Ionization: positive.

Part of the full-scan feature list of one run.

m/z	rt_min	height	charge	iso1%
248.062	0.56	2.6e3	-	-
395.033	0.56	2.3e3	-	-
302.970	0.57	8.5e3	-	-
167.510	0.57	4.9e3	-	-
148.043	0.57	2.5e3	-	-
134.118	0.57	1.6e4	-	-
96.045	0.57	6.4e3	-	-
299.015	0.57	2.3e3	-	-
135.028	0.59	2.6e3	-	-
226.523	0.59	2.5e3	-	-
324.047	0.59	1.3e4	-	-
439.011	0.59	4.0e3	-	-
313.055	0.59	2.4e3	-	-
401.060	0.60	6.1e3	1	16
283.034	0.60	2.9e3	-	-
290.979	0.60	2.7e3	-	-
317.539	0.60	2.6e3	-	-
272.967	0.60	2.0e4	-	-
409.001	0.60	1.9e4	1	10
295.063	0.60	1.4e4	-	-
156.020	0.60	1.1e4	-	-
160.030	0.60	9.7e3	-	-
117.519	0.60	9.7e3	-	-
288.027	0.60	7.2e3	-	-
120.019	0.60	6.2e3	-	-
300.010	0.60	6.1e3	-	-
292.000	0.60	5.2e3	2	20
216.017	0.60	4.6e3	-	-
394.982	0.60	4.5e3	-	-
327.001	0.60	4.1e3	-	-
208.977	0.60	3.7e3	-	-
94.040	0.60	3.4e3	-	-
177.025	0.60	2.9e3	-	-
237.989	0.61	1.9e4	-	-
236.970	0.61	1.0e4	-	-
239.009	0.61	6.6e3	-	-
341.057	0.61	5.0e3	-	-
108.514	0.61	4.4e3	-	-
126.524	0.61	4.2e3	-	-
255.997	0.61	3.0e3	-	-
280.037	0.61	3.0e3	-	-
256.994	0.61	2.4e3	-	-
481.015	0.61	2.4e3	-	-
499.028	0.61	6.3e3	-	-
350.958	0.61	2.4e3	-	-
297.023	0.62	2.3e3	-	-
258.943	0.63	6.3e3	-	-
317.979	0.63	3.5e3	-	-
130.016	0.63	2.4e3	-	-
347.023	0.63	6.0e3	-	-
218.983	0.63	2.7e3	-	-
422.026	0.64	6.0e3	-	-
404.016	0.64	5.9e3	1	15
213.014	0.64	3.9e3	-	-
317.983	0.64	3.7e3	-	-
112.978	0.64	3.1e3	-	-
277.032	0.64	2.5e3	-	-
229.155	0.65	7.1e3	-	-
156.043	0.65	2.8e3	-	-
257.975	0.65	3.1e3	-	-
150.077	0.67	5.3e3	-	-
208.063	0.67	4.1e3	-	-
282.119	0.68	1.6e4	1	11
405.208	0.68	4.1e3	1	18
130.050	0.68	1.4e4	-	-
255.003	0.68	6.9e3	-	-
250.025	0.68	6.3e3	-	-
136.014	0.69	1.8e4	-	-
232.013	0.69	6.2e3	-	-
320.945	0.69	4.3e3	-	-
288.965	0.69	4.1e3	-	-
278.020	0.69	3.9e3	-	-
125.516	0.69	3.7e3	-	-
343.020	0.69	3.1e3	-	-
257.063	0.69	2.9e3	-	-
158.154	0.69	2.8e3	1	15
223.032	0.70	7.1e3	-	-
273.041	0.70	7.0e3	-	-
296.032	0.70	5.8e3	1	29
269.529	0.70	4.6e3	-	-
370.051	0.70	3.1e3	-	-
202.519	0.70	2.5e3	-	-
241.156	0.71	5.8e3	-	-
227.066	0.74	6.0e3	-	-
182.985	0.74	2.9e3	-	-
216.086	0.75	2.5e3	-	-
141.958	0.75	1.9e4	-	-
203.034	0.75	1.3e4	-	-
262.063	0.75	2.6e3	-	-
274.965	0.76	2.4e3	-	-
220.023	0.77	7.0e3	-	-
204.045	0.77	2.5e3	-	-
258.130	0.79	4.1e3	-	-
206.048	0.80	1.8e4	-	-
188.035	0.81	2.3e3	-	-
412.981	0.81	6.4e3	-	-
181.025	0.82	1.0e4	-	-
397.003	0.82	4.2e3	-	-
249.055	0.82	5.3e3	-	-
399.003	0.83	3.1e3	-	-
222.516	0.83	2.5e3	-	-
203.008	0.83	1.3e4	-	-
345.000	0.83	2.8e3	-	-
430.990	0.83	2.8e3	-	-
346.018	0.84	1.0e4	-	-
171.534	0.84	1.9e4	-	-
313.051	0.84	1.8e4	1	22
264.051	0.84	1.2e4	2	20
380.995	0.84	7.6e3	1	14
388.066	0.84	6.6e3	-	-
364.066	0.84	6.1e3	-	-
192.008	0.84	5.7e3	-	-
196.988	0.84	5.4e3	-	-
264.550	0.84	2.8e3	-	-
323.545	0.84	2.6e3	2	41
162.530	0.85	1.1e4	2	16
405.058	0.85	9.1e3	1	12
573.098	0.85	6.9e3	1	24
210.020	0.85	6.6e3	1	9
180.541	0.85	5.5e3	-	-
590.089	0.85	2.9e3	1	22
625.063	0.85	2.5e3	1	36
395.048	0.85	2.4e3	-	-
347.039	0.85	9.3e3	-	-
213.512	0.85	3.8e3	-	-
527.092	0.85	3.2e3	1	20
373.560	0.85	3.0e3	-	-
464.095	0.86	1.1e4	1	19
251.084	0.86	8.2e3	-	-
562.066	0.86	2.7e3	1	53
281.044	0.86	2.6e3	2	32
269.062	0.86	2.5e3	-	-
301.075	0.86	3.0e3	-	-
95.049	0.87	1.8e4	1	7
283.024	0.87	9.0e3	-	-
91.054	0.87	1.5e4	1	8
204.061	0.87	7.3e3	-	-
121.064	0.87	4.5e3	-	-
368.000	0.87	2.4e3	-	-
317.998	0.88	6.1e3	1	18
401.100	0.88	5.2e3	-	-
349.986	0.88	4.3e3	-	-
367.994	0.88	2.4e3	-	-
255.003	0.89	2.9e3	-	-
236.073	0.90	1.2e4	-	-
220.026	0.90	7.6e3	-	-
230.187	0.90	5.4e3	-	-
360.024	0.92	8.5e3	-	-
304.066	0.92	3.7e3	-	-
378.034	0.92	2.8e3	-	-
216.053	0.93	1.7e4	-	-
322.075	0.93	1.1e4	-	-
279.092	0.93	6.6e3	-	-
132.102	0.93	1.4e4	1	8
86.096	0.93	1.2e4	1	7
344.058	0.93	8.3e3	-	-
300.005	0.93	3.6e3	-	-
189.521	0.93	3.2e3	-	-
180.516	0.93	3.1e3	-	-
275.090	0.93	3.0e3	-	-
359.042	0.93	2.7e3	-	-
419.060	0.94	4.5e3	1	17
234.065	0.94	2.4e3	-	-
357.082	0.95	2.7e3	1	28
184.002	0.96	2.4e3	-	-
236.073	0.96	1.6e4	-	-
258.130	0.97	3.5e3	-	-
236.992	0.97	2.9e3	-	-
159.968	0.97	1.4e4	-	-
118.123	0.97	5.8e3	-	-
272.933	0.97	2.8e3	-	-
239.966	0.97	2.7e3	-	-
233.115	0.98	5.2e3	-	-
291.964	0.98	2.8e3	-	-
238.039	1.00	2.7e3	-	-
301.143	1.01	1.1e4	1	13
275.090	1.01	1.0e4	-	-
432.239	1.01	8.6e3	-	-
319.153	1.01	7.7e3	-	-
470.183	1.01	6.3e3	1	20
200.076	1.01	5.7e3	-	-
399.111	1.01	5.4e3	1	14
360.181	1.01	5.1e3	-	-
229.087	1.01	5.0e3	-	-
327.053	1.01	4.9e3	-	-
364.139	1.01	3.6e3	-	-
259.117	1.01	2.9e3	-	-
347.149	1.01	1.2e4	-	-
234.065	1.01	7.9e3	-	-
300.006	1.01	7.7e3	-	-
318.020	1.01	4.3e3	-	-
232.029	1.01	3.9e3	-	-
403.107	1.01	2.6e3	-	-
198.941	1.02	1.4e4	-	-
77.040	1.02	1.2e4	-	-
188.920	1.02	1.1e4	-	-
88.023	1.02	9.2e3	-	-
280.097	1.02	7.0e3	-	-
91.054	1.02	7.0e3	-	-
368.846	1.02	5.4e3	-	-
101.950	1.02	2.7e3	-	-
359.042	1.03	6.2e3	-	-
343.068	1.03	2.8e3	-	-
341.035	1.03	2.5e3	-	-
170.066	1.04	4.7e3	2	24
310.058	1.04	2.8e3	-	-
385.127	1.05	1.7e4	1	18
165.046	1.05	3.9e3	-	-
272.933	1.05	3.2e3	-	-
236.992	1.07	3.0e3	-	-
250.080	1.07	2.4e3	-	-
258.130	1.07	3.4e3	-	-
325.920	1.09	3.1e3	-	-
241.156	1.09	2.7e3	-	-
236.070	1.11	1.9e4	-	-
241.995	1.11	2.5e3	-	-
331.143	1.13	3.1e3	1	22
184.001	1.14	2.8e3	-	-
279.907	1.14	2.4e3	-	-
158.961	1.15	5.5e3	-	-
255.000	1.15	4.1e3	-	-
357.076	1.16	3.5e3	-	-
218.977	1.16	2.7e3	-	-
265.086	1.16	2.7e3	-	-
274.965	1.17	4.5e3	-	-
231.907	1.17	3.5e3	-	-
175.048	1.19	5.3e3	-	-
280.095	1.19	2.3e3	-	-
220.169	1.19	2.3e3	-	-
271.916	1.20	2.6e3	-	-
279.910	1.20	2.6e3	-	-
275.987	1.20	2.5e3	-	-
215.092	1.20	6.8e3	-	-
195.962	1.20	5.1e3	-	-
258.130	1.21	2.6e3	-	-
171.993	1.24	4.0e3	-	-
275.987	1.25	2.5e3	-	-
325.920	1.25	3.0e3	-	-
111.010	1.25	2.4e3	-	-
153.065	1.26	5.2e3	-	-
290.086	1.27	1.4e4	1	12
173.001	1.27	4.0e3	-	-
216.086	1.29	2.6e3	-	-
357.080	1.29	3.6e3	-	-
348.069	1.30	1.7e4	1	9
223.032	1.30	2.6e3	-	-
255.000	1.31	4.4e3	-	-
249.055	1.31	3.2e3	-	-
241.995	1.31	2.5e3	-	-
289.926	1.32	6.1e3	-	-
130.967	1.33	1.0e4	-	-
274.965	1.34	4.5e3	-	-
258.133	1.34	2.4e3	-	-
218.151	1.34	8.7e3	-	-
282.907	1.34	2.6e3	-	-
271.916	1.34	2.5e3	-	-
220.169	1.36	2.3e3	-	-
231.907	1.36	3.7e3	-	-
236.992	1.37	3.0e3	-	-
279.910	1.37	2.7e3	-	-
239.966	1.38	4.0e3	-	-
216.089	1.38	2.7e3	-	-
272.933	1.38	4.2e3	-	-
308.955	1.38	3.3e3	-	-
236.989	1.39	2.8e3	-	-
241.999	1.39	2.5e3	-	-
112.006	1.40	2.6e3	-	-
110.008	1.40	1.5e4	-	-
279.907	1.41	2.4e3	-	-
357.074	1.42	3.3e3	-	-
272.936	1.42	3.8e3	-	-
279.910	1.44	2.3e3	-	-
216.086	1.44	2.5e3	-	-
308.046	1.45	1.0e4	-	-
322.054	1.48	6.1e3	-	-
183.540	1.48	2.5e3	-	-
154.021	1.48	4.7e3	-	-
368.052	1.48	4.0e3	-	-
574.161	1.49	1.8e4	1	21
284.099	1.49	1.5e4	-	-
269.089	1.49	7.2e3	1	15
309.043	1.49	6.5e3	-	-
229.155	1.49	5.6e3	-	-
370.028	1.49	4.7e3	-	-
638.108	1.49	4.6e3	1	27
388.042	1.49	4.3e3	-	-
205.021	1.49	4.2e3	1	22
369.012	1.49	3.7e3	-	-
559.392	1.49	1.8e4	-	-
159.027	1.49	1.5e4	-	-
412.077	1.49	1.3e4	1	26
119.035	1.49	8.9e3	-	-
193.003	1.49	7.4e3	1	7
135.030	1.49	4.2e3	-	-
371.051	1.50	1.3e4	1	14
429.068	1.50	1.0e4	-	-
482.999	1.50	7.2e3	1	20
621.120	1.50	5.1e3	1	36
396.099	1.50	3.5e3	1	33
269.086	1.50	7.2e3	-	-
337.063	1.50	4.1e3	-	-
499.986	1.50	2.3e3	-	-
237.989	1.51	5.2e3	-	-
258.133	1.51	3.8e3	-	-
141.000	1.52	1.6e4	-	-
198.941	1.52	1.3e4	-	-
77.040	1.52	1.2e4	-	-
285.104	1.52	1.1e4	-	-
100.113	1.52	8.2e3	-	-
280.099	1.52	7.7e3	-	-
350.834	1.52	6.4e3	-	-
216.954	1.52	3.8e3	-	-
467.024	1.52	3.7e3	-	-
428.003	1.52	3.4e3	-	-
458.859	1.52	3.3e3	-	-
250.942	1.52	2.4e3	-	-
241.995	1.53	2.4e3	-	-
239.969	1.56	3.8e3	-	-
236.989	1.56	2.8e3	-	-
282.907	1.56	2.6e3	-	-
279.910	1.57	2.4e3	-	-
236.073	1.58	1.9e4	-	-
357.077	1.58	3.4e3	-	-
216.089	1.60	2.6e3	-	-
241.995	1.60	2.3e3	-	-
271.916	1.60	2.5e3	-	-
158.961	1.61	4.9e3	-	-
218.974	1.64	2.5e3	-	-
216.089	1.64	2.4e3	-	-
231.907	1.65	3.8e3	-	-
236.986	1.65	3.1e3	-	-
274.965	1.66	4.6e3	-	-
189.053	1.67	3.0e3	-	-
157.104	1.68	3.3e3	-	-
239.969	1.68	3.7e3	-	-
338.948	1.69	3.7e3	-	-
216.083	1.69	2.6e3	-	-
357.081	1.70	3.5e3	-	-
275.987	1.70	3.4e3	-	-
325.915	1.71	2.9e3	-	-
357.074	1.71	3.3e3	1	24
162.008	1.72	5.9e3	-	-
185.559	1.72	3.8e3	-	-
308.955	1.72	3.2e3	-	-
290.087	1.72	2.3e3	-	-
241.999	1.73	2.6e3	-	-
190.004	1.73	2.4e3	-	-
160.987	1.74	1.6e4	-	-
220.023	1.74	1.3e4	-	-
79.018	1.74	1.3e4	-	-
290.944	1.74	1.2e4	-	-
108.536	1.74	5.5e3	-	-
291.964	1.74	3.7e3	-	-
118.122	1.74	9.8e3	1	7
204.045	1.74	3.9e3	-	-
147.989	1.74	3.3e3	-	-
218.974	1.74	2.4e3	-	-
187.056	1.75	1.3e4	1	21
357.079	1.75	3.3e3	-	-
263.928	1.75	3.0e3	-	-
258.979	1.75	2.6e3	-	-
239.966	1.75	4.0e3	-	-
271.920	1.75	2.5e3	-	-
282.907	1.75	2.4e3	-	-
257.979	1.76	1.4e4	-	-
130.017	1.76	4.0e3	-	-
200.996	1.76	2.6e3	-	-
145.001	1.77	5.1e3	-	-
239.969	1.77	3.9e3	-	-
134.117	1.77	2.0e4	-	-
334.026	1.77	5.2e3	-	-
629.100	1.77	2.8e3	-	-
275.073	1.78	1.6e4	-	-
293.074	1.78	8.9e3	1	10
250.080	1.78	4.3e3	1	14
231.910	1.78	3.5e3	-	-
275.077	1.78	1.6e4	-	-
159.027	1.78	5.2e3	-	-
920.274	1.79	4.8e3	2	72
254.997	1.79	4.0e3	-	-
257.979	1.80	1.3e4	-	-
362.088	1.80	4.4e3	1	13
258.130	1.80	3.6e3	1	13
453.122	1.80	2.9e3	1	20
271.916	1.80	2.6e3	-	-
282.903	1.80	2.4e3	-	-
231.907	1.81	3.5e3	-	-
236.986	1.81	2.8e3	-	-
325.920	1.81	2.7e3	-	-
241.995	1.81	2.5e3	1	29
216.089	1.81	2.4e3	-	-
272.933	1.81	4.5e3	-	-
385.228	1.82	2.4e3	2	49
294.046	1.82	2.3e3	-	-
255.945	1.83	1.1e4	-	-
297.106	1.83	7.1e3	-	-
209.091	1.84	4.4e3	-	-
146.059	1.84	4.0e3	-	-
246.206	1.84	3.4e3	-	-
275.987	1.84	2.6e3	-	-
